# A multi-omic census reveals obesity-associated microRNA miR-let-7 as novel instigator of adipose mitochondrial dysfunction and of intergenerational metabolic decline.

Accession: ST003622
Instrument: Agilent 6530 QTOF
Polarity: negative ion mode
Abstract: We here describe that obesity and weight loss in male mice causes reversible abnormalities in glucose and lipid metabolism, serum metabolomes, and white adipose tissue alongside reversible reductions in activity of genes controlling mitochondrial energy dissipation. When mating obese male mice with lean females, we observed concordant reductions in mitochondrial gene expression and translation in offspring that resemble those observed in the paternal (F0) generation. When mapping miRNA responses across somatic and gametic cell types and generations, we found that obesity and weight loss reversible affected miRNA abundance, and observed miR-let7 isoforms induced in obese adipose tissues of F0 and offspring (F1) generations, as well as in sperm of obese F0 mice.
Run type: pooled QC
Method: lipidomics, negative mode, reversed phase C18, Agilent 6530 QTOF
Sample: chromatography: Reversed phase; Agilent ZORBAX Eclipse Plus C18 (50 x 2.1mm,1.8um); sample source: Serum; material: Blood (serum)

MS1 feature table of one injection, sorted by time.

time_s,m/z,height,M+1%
716,189.0877,4.2e2,-
719,308.0047,6.9e2,-
719,454.1177,5.7e2,-
719,139.0108,5.5e2,-
719,159.0770,1.3e3,-
719,602.9711,9.3e2,-
719,687.0069,8.7e2,-
719,340.1220,6.3e2,-
719,539.9975,4.8e2,-
719,1177.7813,4.4e2,-
719,1102.9828,4.3e2,-
719,1647.9815,1.2e3,-
719,367.0209,6.4e2,-
719,859.0040,6.1e2,-
719,182.9877,5.6e2,-
719,489.2966,5.0e2,-
721,447.0245,1.3e3,-
721,101.0019,1.2e3,-
721,225.0203,1.0e3,-
721,523.0010,8.8e2,-
721,113.1019,8.1e2,-
721,855.0023,7.9e2,-
721,353.2055,6.9e2,-
721,200.9714,5.6e2,-
721,483.1368,5.3e2,-
721,908.9987,5.0e2,-
721,609.9970,4.2e2,-
722,1034.3335,1.1e3,-
722,390.0020,1.1e3,-
722,375.1788,8.1e2,-
722,921.0269,5.5e2,-
722,890.9806,4.9e2,-
722,387.2369,1.0e3,-
722,732.9899,7.3e2,-
722,301.0128,6.6e2,-
722,895.0097,6.5e2,-
722,997.0143,5.3e2,-
722,1038.9866,4.0e2,-
723,387.1842,1.4e3,-
723,282.9756,1.1e3,-
723,520.9677,1.0e3,-
723,531.0077,9.5e2,-
723,390.0071,8.1e2,-
723,142.1184,7.0e2,-
723,170.0092,6.6e2,-
723,128.0347,6.0e2,-
723,457.1796,4.0e2,-
723,693.0174,7.8e2,-
723,309.1770,7.0e2,-
723,421.1605,6.8e2,-
723,486.9860,5.9e2,-
723,512.9765,5.4e2,-
723,875.0078,5.0e2,-
723,269.2463,4.1e2,-
726,233.0319,6.4e2,-
726,547.0165,6.1e2,-
726,384.1742,5.8e2,-
726,234.9756,5.5e2,-
726,1116.9740,5.3e2,-
726,463.1885,5.2e2,-
726,322.9855,4.8e2,-
726,562.9801,4.6e2,-
726,991.0081,4.4e2,-
726,100.9988,1.1e3,-
726,219.0060,7.6e2,-
726,197.9618,6.7e2,-
726,1035.2466,6.7e2,-
726,340.1241,6.0e2,-
726,538.0253,5.5e2,-
726,775.0039,5.2e2,-
726,1080.9758,4.8e2,-
726,448.0344,4.6e2,-
726,1073.0011,4.4e2,-
726,1125.0494,4.0e2,-
726,663.0296,8.4e2,-
726,1043.0315,6.3e2,-
726,1101.0046,5.6e2,-
726,480.9758,5.0e2,-
726,297.2394,4.7e2,-
726,1006.9688,4.6e2,-
726,962.0431,4.3e2,-
727,358.9963,1.4e3,-
727,553.0312,1.1e3,-
727,531.0006,9.5e2,-
727,523.0059,9.2e2,-
727,352.2105,8.1e2,-
727,769.0038,7.1e2,-
727,663.0199,6.6e2,-
727,676.9810,5.9e2,-
727,776.6109,5.6e2,-
727,241.0953,5.5e2,-
727,192.9576,5.3e2,-
727,857.0043,5.2e2,-
727,650.9991,5.1e2,-
727,138.0204,5.4e2,-
727,169.0180,4.7e2,-
727,261.1356,4.4e2,-
730,179.0564,7.9e2,-
730,941.0097,5.6e2,-
730,1119.0174,5.5e2,-
730,294.1809,4.6e2,-
730,1014.9763,4.1e2,-
731,446.9810,1.2e3,-
731,365.0270,1.1e3,-
731,203.0289,8.7e2,-
731,415.3059,7.4e2,-
731,739.0026,4.9e2,-
731,454.1218,4.8e2,-
731,691.9955,4.5e2,-
731,348.9640,3.9e2,-
732,1079.0042,5.7e2,-
732,786.0033,5.5e2,-
732,833.0079,1.1e3,-
732,227.2023,1.1e3,-
732,724.9922,7.7e2,-
732,575.0211,5.8e2,-
732,480.9693,5.2e2,-
732,624.9741,5.0e2,-
732,528.4475,4.4e2,-
732,1125.0349,4.2e2,-
733,155.0054,1.4e3,-
733,311.1683,8.5e2,-
733,581.0288,8.4e2,-
733,663.0392,8.2e2,-
733,636.0176,6.8e2,-
733,156.0277,6.4e2,-
733,421.1530,6.4e2,-
733,181.0699,5.6e2,-
733,1080.9800,5.6e2,-
733,622.0021,5.6e2,-
733,726.9739,4.8e2,-
733,985.0100,4.3e2,-
735,389.0291,1.3e3,-
735,499.0365,1.2e3,-
735,777.0057,9.5e2,-
735,253.0344,8.9e2,-
735,642.9904,7.9e2,-
735,814.9870,7.4e2,-
735,271.0875,6.2e2,-
735,359.1822,6.2e2,-
735,990.9903,6.1e2,-
735,827.0059,6.1e2,-
735,401.1294,5.4e2,-
735,468.3118,4.6e2,-
735,758.9762,4.6e2,-
735,404.9910,4.5e2,-
735,102.9329,4.3e2,-
735,146.9725,7.2e2,-
735,661.0077,5.0e2,-
735,1094.9732,4.6e2,-
735,952.9795,4.1e2,-
735,209.0022,1.1e3,-
735,150.9986,8.1e2,-
735,766.9777,7.4e2,-
735,274.9633,7.1e2,-
735,337.2346,6.0e2,-
735,202.0323,5.7e2,-
735,644.9751,5.3e2,-
735,303.0069,4.9e2,-
735,481.1700,4.7e2,-
735,881.0287,4.4e2,-
736,59.0984,1.3e3,-
736,113.9895,1.1e3,-
736,389.2907,7.6e2,-
736,702.0289,6.5e2,-
736,217.1631,6.3e2,-
736,895.0050,5.9e2,-
736,261.1344,5.6e2,-
736,994.9634,4.7e2,-
737,1062.0106,6.7e2,-
737,334.0092,5.7e2,-
737,155.0762,5.3e2,-
737,997.0061,5.1e2,-
737,657.0087,4.8e2,-
737,539.9978,4.6e2,-
737,1198.9870,4.3e2,-
740,159.0787,1.4e3,-
740,422.1284,1.3e3,-
740,636.0081,7.6e2,-
740,650.9911,7.2e2,-
740,306.2190,6.9e2,-
740,888.9947,6.3e2,-
740,775.0095,5.3e2,-
741,383.1760,1.3e3,-
741,174.0019,7.5e2,-
741,301.0102,7.1e2,-
741,142.1488,5.0e2,-
741,396.9802,4.2e2,-
741,1014.9826,4.0e2,-
742,253.0307,1.1e3,-
742,553.0344,1.1e3,-
742,101.0191,9.0e2,-
742,221.0010,8.2e2,-
742,375.1761,8.1e2,-
742,627.2119,5.4e2,-
742,467.0084,4.3e2,-
744,374.9936,9.9e2,-
744,225.9947,8.2e2,-
744,856.9925,5.9e2,-
744,551.2845,5.0e2,-
744,739.0118,5.0e2,-
744,512.3526,4.7e2,-
744,808.9699,4.1e2,-
744,965.9891,4.0e2,-
745,223.1831,1.3e3,-
745,119.1556,1.1e3,-
745,217.1227,1.1e3,-
745,465.0153,7.6e2,-
745,352.2165,6.7e2,-
745,1012.9913,5.2e2,-
745,1061.0049,4.5e2,-
745,855.9992,4.3e2,-
748,798.0427,1.0e3,-
748,356.9663,9.1e2,-
748,274.9599,7.4e2,-
748,241.0960,6.7e2,-
748,367.0177,6.6e2,-
748,401.1353,6.5e2,-
748,704.0053,4.8e2,-
748,483.1431,4.3e2,-
748,1038.0007,4.1e2,-
748,554.0102,1.1e3,-
748,387.2396,1.1e3,-
748,307.0312,1.0e3,-
748,400.1448,9.6e2,-
748,98.9400,9.2e2,-
748,464.1360,8.5e2,-
748,325.1828,8.2e2,-
748,724.9992,8.0e2,-
748,423.1201,7.1e2,-
748,337.2299,6.0e2,-
748,361.1217,5.4e2,-
748,1080.9945,5.2e2,-
748,161.0462,4.7e2,-
748,941.0026,4.1e2,-
748,282.2502,9.5e2,-
748,777.0145,8.9e2,-
748,159.1089,8.0e2,-
748,308.0044,7.9e2,-
748,732.9851,6.7e2,-
748,270.0901,5.6e2,-
748,821.0052,5.4e2,-
748,385.0024,5.2e2,-
748,504.1280,4.8e2,-
748,1176.9838,4.6e2,-
748,202.0722,4.5e2,-
751,446.9810,1.2e3,-
751,113.0990,9.2e2,-
751,400.1404,7.1e2,-
751,139.0052,5.4e2,-
751,1066.9897,4.3e2,-
752,240.9782,1.2e3,-
752,309.1747,9.8e2,-
752,629.0184,7.5e2,-
752,827.0164,6.6e2,-
752,456.0185,6.4e2,-
752,568.9945,6.2e2,-
752,373.2006,6.1e2,-
752,978.9936,5.8e2,-
752,241.2160,4.6e2,-
752,200.9731,4.1e2,-
753,611.0113,8.5e2,-
753,209.0072,7.5e2,-
753,676.9807,4.7e2,-
753,396.9868,4.3e2,-
755,307.0280,1.3e3,-
755,473.3992,9.6e2,-
755,150.9969,8.0e2,-
755,930.9802,7.7e2,-
755,867.0012,7.5e2,-
755,1198.9675,5.4e2,-
755,261.1383,4.9e2,-
755,99.0063,4.7e2,-
755,938.9884,4.5e2,-
755,469.2067,1.3e3,-
755,240.0974,1.3e3,-
755,529.0136,8.5e2,-
755,895.0127,7.7e2,-
755,375.1839,7.7e2,-
755,212.0987,7.7e2,-
755,146.9710,6.8e2,-
755,401.1329,6.2e2,-
755,422.9986,6.1e2,-
755,793.0090,5.8e2,-
755,627.2219,5.7e2,-
755,610.0009,4.6e2,-
755,748.9577,4.5e2,-
755,656.8904,4.0e2,-
758,358.9970,1.3e3,-
758,813.0086,7.9e2,-
758,449.0099,7.5e2,-
758,538.0270,5.4e2,-
758,1094.9820,5.1e2,-
758,1119.0096,4.6e2,-
758,480.9807,4.6e2,-
758,769.0018,6.9e2,-
758,547.0163,6.4e2,-
758,711.0208,5.9e2,-
758,1044.9890,5.3e2,-
758,788.9704,5.1e2,-
758,924.9754,5.0e2,-
758,808.9810,4.7e2,-
758,875.0150,4.6e2,-
758,622.0014,4.6e2,-
758,842.9813,4.5e2,-
758,1054.9926,4.1e2,-
758,799.0234,6.7e2,-
758,560.9932,6.7e2,-
758,389.2957,6.5e2,-
758,947.0170,5.7e2,-
758,325.1812,5.6e2,-
758,702.0203,5.0e2,-
758,363.9866,4.4e2,-
758,481.1676,4.2e2,-
760,277.1834,1.3e3,-
760,203.1049,7.0e2,-
760,874.0268,6.8e2,-
760,353.2058,6.3e2,-
760,361.1270,5.4e2,-
760,581.3924,5.2e2,-
760,384.9994,5.2e2,-
761,223.1820,1.2e3,-
761,695.0071,1.1e3,-
761,531.0065,8.6e2,-
761,594.9812,5.1e2,-
761,941.0090,5.1e2,-
761,284.2658,5.0e2,-
761,1079.0137,4.7e2,-
761,466.3072,1.2e3,-
761,813.0193,9.0e2,-
761,356.9711,6.9e2,-
761,448.0264,6.8e2,-
761,483.1338,5.8e2,-
761,673.0084,4.1e2,-
761,375.1737,8.3e2,-
761,768.9938,7.9e2,-
761,650.9893,6.8e2,-
761,356.9643,6.5e2,-
761,197.9642,6.4e2,-
761,454.1167,4.5e2,-
761,824.9940,4.1e2,-
763,669.0049,1.4e3,-
763,447.0307,1.3e3,-
763,276.9894,1.1e3,-
763,1043.0477,8.8e2,48
763,642.9941,7.3e2,-
763,303.0020,6.7e2,-
763,456.0261,6.7e2,-
764,833.0076,1.2e3,27
764,456.9956,1.0e3,-
764,174.0019,7.7e2,-
764,142.1150,7.6e2,-
764,192.9567,7.2e2,-
764,359.1831,6.1e2,-
764,102.9322,5.8e2,-
764,445.9888,5.5e2,-
764,227.1987,5.3e2,-
764,403.1236,5.1e2,-
764,99.0065,5.1e2,-
764,347.1453,5.1e2,-
764,676.9750,4.9e2,-
764,630.0010,4.0e2,-
764,663.0305,8.8e2,-
764,274.9673,5.3e2,-
764,874.0183,5.2e2,-
764,116.9279,4.7e2,-
764,915.0097,8.5e2,-
764,1119.0241,6.1e2,-
764,528.4523,4.6e2,-
768,341.1094,8.9e2,-
768,464.1369,8.2e2,-
768,850.9979,6.6e2,-
768,285.0278,5.9e2,-
768,827.0304,4.8e2,-
768,1192.9794,4.0e2,-
768,390.0072,1.2e3,-
768,225.9973,7.5e2,-
768,374.0181,5.2e2,-
768,297.2443,5.0e2,-
768,363.2488,4.8e2,-
768,337.2260,4.6e2,-
768,160.9757,1.3e3,-
768,529.0091,8.8e2,-
768,745.0172,8.1e2,-
768,389.2899,7.4e2,-
768,421.1551,6.2e2,-
768,857.0144,5.4e2,-
768,1029.0013,4.7e2,-
771,387.2339,1.1e3,-
771,220.9998,7.1e2,-
771,171.0977,6.8e2,-
771,1176.9590,4.7e2,-
771,1177.7853,4.7e2,-
771,773.9988,4.4e2,-
771,294.1793,4.3e2,-
772,447.0151,1.3e3,-
772,611.0035,1.2e3,-
772,159.1111,9.2e2,-
772,307.9974,8.9e2,-
772,724.9942,8.7e2,-
